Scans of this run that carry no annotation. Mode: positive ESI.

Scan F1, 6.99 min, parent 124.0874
trace (up to 5%): 86.2138
dominant (over 60%): 124.0873

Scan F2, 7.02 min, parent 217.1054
minor (5 to 25%): 130.9834 111.0753
major (25 to 60%): 97.9933
dominant (over 60%): 217.1021

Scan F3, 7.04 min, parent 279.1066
trace (up to 5%): 169.0856 237.1647
minor (5 to 25%): 235.2066 191.1856 203.1281 166.1160
major (25 to 60%): 107.0678 261.2516 279.1081 99.0046
dominant (over 60%): 173.0428

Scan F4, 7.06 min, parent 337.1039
minor (5 to 25%): 273.2517 103.0733 125.0947 177.0094 239.1699 121.0991 179.1812 301.2184 254.0491 319.2573 335.2525 188.9224 231.0975
dominant (over 60%): 337.1044

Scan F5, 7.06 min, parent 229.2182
major (25 to 60%): 148.0868 210.2041
dominant (over 60%): 229.2185 211.1378

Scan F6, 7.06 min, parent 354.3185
minor (5 to 25%): 171.0630 103.0585 333.2925 117.0684 97.0973 332.3107 99.0652 313.2982 303.1882 352.2880 231.1738 303.2579
dominant (over 60%): 354.3152 331.3058

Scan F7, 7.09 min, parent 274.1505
minor (5 to 25%): 236.2077 257.1400
major (25 to 60%): 91.0414 256.2656 257.2575
dominant (over 60%): 211.2076

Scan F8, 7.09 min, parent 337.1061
minor (5 to 25%): 188.1029 258.1250 253.0492 317.2604 177.0123 231.1976 335.2670 207.1397 267.1609 195.1716 296.2296
dominant (over 60%): 337.1088

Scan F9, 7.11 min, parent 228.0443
minor (5 to 25%): 123.1175 191.1780 97.0629
dominant (over 60%): 228.0426

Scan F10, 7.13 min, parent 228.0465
trace (up to 5%): 191.1819
minor (5 to 25%): 123.1171 209.1449
dominant (over 60%): 228.0456

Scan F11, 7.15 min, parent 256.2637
minor (5 to 25%): 93.0731 135.1124 126.9723 167.1404 219.2118 185.1480
dominant (over 60%): 256.2619

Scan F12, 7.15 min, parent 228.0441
trace (up to 5%): 165.0139 153.1220 93.0721
minor (5 to 25%): 209.1868 109.1049 77.9668
dominant (over 60%): 228.0457

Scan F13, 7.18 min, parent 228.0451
minor (5 to 25%): 213.0816 109.1024 209.1604 182.1618
dominant (over 60%): 228.0450

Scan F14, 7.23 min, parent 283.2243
minor (5 to 25%): 241.2224 95.0153 266.2459 199.1709 243.2314 265.1763 254.0494 265.2494 209.1525 264.1750
major (25 to 60%): 109.0987 195.1670 141.1363
dominant (over 60%): 283.2255

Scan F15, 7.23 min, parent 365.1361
minor (5 to 25%): 193.1255 183.1825 201.1638 161.1376 182.1601 227.1846 265.2192 328.1207 165.1140 251.0356 263.0762 347.2577 363.2735
dominant (over 60%): 365.1391

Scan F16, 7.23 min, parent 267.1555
minor (5 to 25%): 209.0775 167.1848 203.1779 229.0728 249.2551 114.9030
dominant (over 60%): 267.1587

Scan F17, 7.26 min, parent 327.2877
major (25 to 60%): 239.1650 143.1094 273.2535 161.1351 250.2493 310.2773 155.1158 195.1761 287.1921
dominant (over 60%): 255.1468 127.0935 245.2314 139.1496 191.1763

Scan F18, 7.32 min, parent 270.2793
minor (5 to 25%): 213.1561 97.1034 256.1920
major (25 to 60%): 149.0631 85.0634 230.2422
dominant (over 60%): 158.1543 129.1443 228.2337

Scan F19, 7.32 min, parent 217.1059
dominant (over 60%): 151.9254

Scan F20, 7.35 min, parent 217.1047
minor (5 to 25%): 176.1966
dominant (over 60%): 217.1057

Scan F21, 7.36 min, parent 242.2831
major (25 to 60%): 183.0751
dominant (over 60%): 159.1391 121.0862 188.1425 225.1149 205.1997 207.2022 173.1580 224.2181

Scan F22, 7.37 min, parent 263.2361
minor (5 to 25%): 131.0657 245.2212 157.0536 244.2164 95.0849 246.2339 115.1145 149.1354 201.0720
dominant (over 60%): 263.2391

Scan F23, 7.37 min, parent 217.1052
minor (5 to 25%): 199.1276 125.9512
dominant (over 60%): 217.1038

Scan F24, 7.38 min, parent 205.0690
minor (5 to 25%): 82.0222 117.0175
major (25 to 60%): 99.0054
dominant (over 60%): 205.0721 175.0212

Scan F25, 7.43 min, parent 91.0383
minor (5 to 25%): 75.0393
dominant (over 60%): 91.0399

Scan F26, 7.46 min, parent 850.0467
minor (5 to 25%): 808.9764 848.5118 847.5051 451.2073 847.5651 365.2748 421.3076 241.1222 452.9340 675.9517 207.1273 184.0750
major (25 to 60%): 850.0357
dominant (over 60%): 807.9946

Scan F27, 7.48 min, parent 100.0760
major (25 to 60%): 100.1112
dominant (over 60%): 100.0757

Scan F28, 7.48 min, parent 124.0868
minor (5 to 25%): 105.9532
dominant (over 60%): 124.0866

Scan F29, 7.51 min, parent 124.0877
minor (5 to 25%): 83.0604
dominant (over 60%): 124.0866

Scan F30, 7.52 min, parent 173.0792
minor (5 to 25%): 131.0340 149.9368
dominant (over 60%): 173.0776

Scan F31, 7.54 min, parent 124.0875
minor (5 to 25%): 123.9688
dominant (over 60%): 124.0866

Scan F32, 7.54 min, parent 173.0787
minor (5 to 25%): 117.0572 155.1069 102.0892
dominant (over 60%): 173.0804

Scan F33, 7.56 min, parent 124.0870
trace (up to 5%): 110.1071
dominant (over 60%): 124.0882

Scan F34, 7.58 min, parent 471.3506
minor (5 to 25%): 157.0863 437.3542 409.3494 411.3185 189.1131 453.3346 469.3744 340.6974 181.1196 95.0841 201.1556 259.1725 159.0795
dominant (over 60%): 471.3451

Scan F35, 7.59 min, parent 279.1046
minor (5 to 25%): 165.1270 181.0863 195.1413 99.0020 95.0855 233.1371 107.0771 171.9855
major (25 to 60%): 261.2455 157.0467 226.0402 135.1190 185.1239
dominant (over 60%): 173.0457

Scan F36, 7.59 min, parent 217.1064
minor (5 to 25%): 215.1171 102.4317
dominant (over 60%): 217.1097

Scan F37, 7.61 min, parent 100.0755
major (25 to 60%): 100.1119
dominant (over 60%): 100.0770

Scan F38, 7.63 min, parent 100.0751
trace (up to 5%): 93.5883
dominant (over 60%): 100.0750

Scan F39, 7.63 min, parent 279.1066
trace (up to 5%): 261.1975
minor (5 to 25%): 261.2480 277.2218 175.1157 117.0553 107.0671 215.1531 180.1039 263.2314 259.2125
major (25 to 60%): 279.1044 151.1133 242.1485
dominant (over 60%): 173.0405

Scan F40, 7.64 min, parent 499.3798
major (25 to 60%): 463.3381 481.3629 290.2932 497.3281 189.1642 93.0686 195.1357 109.1042 234.2423 261.2619 271.2463 181.1253 191.1199
dominant (over 60%): 497.3616

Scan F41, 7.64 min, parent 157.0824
major (25 to 60%): 97.0666 110.0762
dominant (over 60%): 157.0836

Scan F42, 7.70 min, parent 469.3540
minor (5 to 25%): 467.3258 168.0720 245.2322 467.2581 321.3165 296.2884 278.2245 157.0827 249.2548 259.1689 321.1491 213.1140 147.1203
dominant (over 60%): 469.3511

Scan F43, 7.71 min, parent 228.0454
trace (up to 5%): 183.1299
minor (5 to 25%): 143.1079 163.0265 147.1137
dominant (over 60%): 228.0483

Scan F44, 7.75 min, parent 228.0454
minor (5 to 25%): 151.1184 209.1446 183.0988 210.1648 173.1263 105.0409 145.0979 226.2114 107.0492
dominant (over 60%): 228.0415

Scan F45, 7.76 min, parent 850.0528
minor (5 to 25%): 847.5251 809.0229 808.9897 227.1266 831.5510 334.1341 450.3445 563.9672 249.1631 151.1467 777.5180
major (25 to 60%): 449.3234 850.0589
dominant (over 60%): 808.0024

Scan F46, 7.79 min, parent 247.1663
minor (5 to 25%): 245.1463 190.1128 153.0911 206.0399
major (25 to 60%): 206.1431
dominant (over 60%): 124.0869 247.1629

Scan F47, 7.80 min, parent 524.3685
major (25 to 60%): 313.2763 211.0930 107.0885 227.1312 289.2535 163.1563 123.0426 309.1753 147.1185 209.1169 225.1165 521.3948
dominant (over 60%): 521.3419 522.3417

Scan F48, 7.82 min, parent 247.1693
minor (5 to 25%): 206.1396 172.1084 231.1536 237.0814 160.0385 245.1344 205.0664 135.1243 115.0738 189.1095 171.1057 206.0471
major (25 to 60%): 247.1705
dominant (over 60%): 124.0888

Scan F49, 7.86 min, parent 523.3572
major (25 to 60%): 203.1450 211.1375 379.3095 521.3954 418.3021 265.2602 228.1344 127.0791 311.1734 255.1594 485.2157 189.0438 257.1547
dominant (over 60%): 521.3564

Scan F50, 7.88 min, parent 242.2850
trace (up to 5%): 223.1643
minor (5 to 25%): 200.1914
dominant (over 60%): 242.2870

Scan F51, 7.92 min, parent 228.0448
trace (up to 5%): 210.1124
dominant (over 60%): 228.0410

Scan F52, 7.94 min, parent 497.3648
major (25 to 60%): 339.2902 439.3427 209.1199 382.2757 381.2637 321.3112 195.1432 482.4057 323.2053 99.0402 241.1103 483.3564 155.0667
dominant (over 60%): 495.3451

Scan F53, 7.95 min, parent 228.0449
minor (5 to 25%): 151.1087 185.0444
dominant (over 60%): 228.0474

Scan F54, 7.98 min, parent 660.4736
major (25 to 60%): 625.4302 213.1082 189.1116 483.3724 228.1311 313.2832 231.1354 181.1268 175.1340 245.1377 456.3394
dominant (over 60%): 227.1281 387.2114 369.1919

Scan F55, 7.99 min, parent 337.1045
major (25 to 60%): 135.1217 252.2273 335.2238 262.1346 139.1443 331.2404 152.1110 292.2735 179.0652 297.0686 321.3055 283.2635
dominant (over 60%): 335.1838 319.2561

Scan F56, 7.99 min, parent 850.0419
minor (5 to 25%): 319.9366 257.1905 483.3479 847.5557 227.9298 274.2002 313.2676 592.4664 675.9657 451.9376 808.9827 848.5093
major (25 to 60%): 850.0481
dominant (over 60%): 808.0042

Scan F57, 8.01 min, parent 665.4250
minor (5 to 25%): 245.1468 203.1166 267.1527 409.1885 650.4435 662.4708 147.1189 261.0409 339.2385 213.0191 203.1421
major (25 to 60%): 233.1731
dominant (over 60%): 665.4307 663.4493

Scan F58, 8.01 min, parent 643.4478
major (25 to 60%): 609.4498 165.0932 227.1762 297.1961 345.2036 129.0538 625.4259 389.2051 189.1241 99.0475
dominant (over 60%): 227.1304 317.1789 437.3273 371.2390

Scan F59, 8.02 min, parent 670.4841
minor (5 to 25%): 227.1279 653.4639 401.2250 190.1166 655.4355 186.1189
major (25 to 60%): 170.1174 414.2482 483.3722 482.3781 117.0892 652.4693 228.1329
dominant (over 60%): 670.4882

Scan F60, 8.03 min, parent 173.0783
trace (up to 5%): 107.7937
minor (5 to 25%): 145.1004
dominant (over 60%): 173.0796

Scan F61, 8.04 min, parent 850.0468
minor (5 to 25%): 283.1526 319.9377 846.5552 848.5367 228.9066 813.5466 847.5389 417.2455 694.4951 213.1141
major (25 to 60%): 850.0551 808.9986 107.0902
dominant (over 60%): 808.0063

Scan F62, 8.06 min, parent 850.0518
minor (5 to 25%): 809.0108 847.5628 675.9721 105.0683 421.3440 239.1326 270.1136 245.1384 299.9288 339.2302 185.1431 246.2141
major (25 to 60%): 850.0491
dominant (over 60%): 807.9999

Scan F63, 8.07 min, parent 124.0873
trace (up to 5%): 105.9575
dominant (over 60%): 124.0879

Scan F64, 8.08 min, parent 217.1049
minor (5 to 25%): 189.0744 199.0511
dominant (over 60%): 217.1069

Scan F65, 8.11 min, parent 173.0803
minor (5 to 25%): 151.5580
dominant (over 60%): 173.0777

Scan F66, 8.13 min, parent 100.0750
minor (5 to 25%): 100.1110
dominant (over 60%): 100.0760

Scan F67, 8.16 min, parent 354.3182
minor (5 to 25%): 313.2872 149.0986 332.2996 241.1922 314.2910 95.0308 183.2160 173.0498 247.1922 275.2508 95.0147 223.0550
dominant (over 60%): 354.3170 331.3102

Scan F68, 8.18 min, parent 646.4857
minor (5 to 25%): 631.4656 129.0942
major (25 to 60%): 483.3640 629.4658 313.2762 644.4703 319.1872 239.2347 189.1072 374.2152
dominant (over 60%): 373.2253 227.1268 355.2157 611.4503

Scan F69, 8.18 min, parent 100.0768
minor (5 to 25%): 100.1116
dominant (over 60%): 100.0773

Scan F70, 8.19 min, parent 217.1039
minor (5 to 25%): 217.1958 216.1415 216.0942
dominant (over 60%): 217.1043

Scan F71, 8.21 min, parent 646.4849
major (25 to 60%): 300.2423 239.2535 313.2789
dominant (over 60%): 213.1125 611.4543 483.3708 373.2216 441.3528 469.3523 355.2122 317.1652 455.3812 612.4748 629.4814

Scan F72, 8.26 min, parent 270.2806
dominant (over 60%): 97.1003 253.2164 211.2270 229.0402

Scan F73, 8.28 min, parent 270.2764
minor (5 to 25%): 180.1363 251.7787
major (25 to 60%): 176.0121 254.2665
dominant (over 60%): 124.1241 268.2625

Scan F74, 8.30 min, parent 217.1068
minor (5 to 25%): 175.0601
dominant (over 60%): 217.1058

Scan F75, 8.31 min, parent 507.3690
minor (5 to 25%): 225.1153 229.1422 175.1094 183.0988 95.0758 159.1239 505.3477 491.4036 323.2833 242.1543 189.1099 165.1237 381.3595
dominant (over 60%): 507.3715

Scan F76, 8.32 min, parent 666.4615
major (25 to 60%): 664.4792 477.3781 663.4552 143.1049 186.1017 201.1297 481.4042 375.2268 97.1035 191.1431 211.0992 232.1551 119.0881
dominant (over 60%): 409.2266

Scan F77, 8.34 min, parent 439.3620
major (25 to 60%): 156.1010 321.8091 211.1312 321.2642 193.1208 217.1398 365.1482
dominant (over 60%): 437.3647 272.1993 205.1630 261.0626 203.1778 91.0536 133.1011

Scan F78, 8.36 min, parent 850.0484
minor (5 to 25%): 675.9802 543.9560 808.9844 809.0275 847.5861 183.1174 273.1817 319.9535 461.2402 203.1227 339.2080 355.2800
major (25 to 60%): 850.0383
dominant (over 60%): 807.9909

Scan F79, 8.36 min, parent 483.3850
minor (5 to 25%): 87.0449 449.4085 157.0970
major (25 to 60%): 481.3564 211.1344 209.1206 177.1283 321.3100 466.3720 377.2694 137.0963 227.2104 212.1365
dominant (over 60%): 195.1399

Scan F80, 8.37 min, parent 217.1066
trace (up to 5%): 205.7708
minor (5 to 25%): 161.1100 145.8405
dominant (over 60%): 217.1054

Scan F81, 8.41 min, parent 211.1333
minor (5 to 25%): 166.1432 101.0570 193.1620 105.0733 133.1023 176.1137 101.0218 175.1075 113.0558
major (25 to 60%): 99.0442
dominant (over 60%): 193.1263

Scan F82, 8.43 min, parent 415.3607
minor (5 to 25%): 415.3612 199.1473 83.0832 151.1094 175.1512 211.1006 109.0662 191.1444 115.0776 123.1193
major (25 to 60%): 413.3764 395.3704 159.1179
dominant (over 60%): 413.2726

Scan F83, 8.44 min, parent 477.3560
minor (5 to 25%): 475.3268 163.1563 271.2542 123.0761 211.1852 155.0633 197.1116 443.3849 283.2569 419.2341 127.1083 227.1238 191.1872
dominant (over 60%): 477.3499

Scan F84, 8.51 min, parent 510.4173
minor (5 to 25%): 151.0692 165.0893 222.1580 209.1207 221.1489 121.1056 221.1659 195.1370 129.0551
major (25 to 60%): 175.1104 193.1279 239.1624 99.0459
dominant (over 60%): 211.1351

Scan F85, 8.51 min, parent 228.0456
trace (up to 5%): 211.1970
dominant (over 60%): 228.0459

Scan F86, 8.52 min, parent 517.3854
minor (5 to 25%): 95.0502 359.1526 235.1279 241.1495 229.1390 393.3340 233.1094 243.1685 127.0768 454.3243
major (25 to 60%): 515.3319 261.1432
dominant (over 60%): 515.3677 517.3843

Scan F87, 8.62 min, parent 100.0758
minor (5 to 25%): 100.1071
major (25 to 60%): 99.0569
dominant (over 60%): 100.0743

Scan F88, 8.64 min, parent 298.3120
minor (5 to 25%): 252.1962 184.0697 111.0813 199.1502 99.0481 279.2901 234.9760 246.8884 214.0027
dominant (over 60%): 298.3144

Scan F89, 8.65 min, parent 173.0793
minor (5 to 25%): 95.0835 95.0289
dominant (over 60%): 173.0798

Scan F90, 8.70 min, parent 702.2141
minor (5 to 25%): 225.0457 266.9987 446.1161 297.0865 281.0522 373.0989
major (25 to 60%): 355.0684 445.1190 223.0654 429.0891 299.0655 372.1023 285.0096
dominant (over 60%): 371.1019

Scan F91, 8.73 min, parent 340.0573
minor (5 to 25%): 172.1375 323.2305 225.0356 338.1267 99.0449 195.1305 109.0984 337.3390 303.2953
major (25 to 60%): 338.3423
dominant (over 60%): 340.0523

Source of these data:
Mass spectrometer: maXis
Run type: blank
Title: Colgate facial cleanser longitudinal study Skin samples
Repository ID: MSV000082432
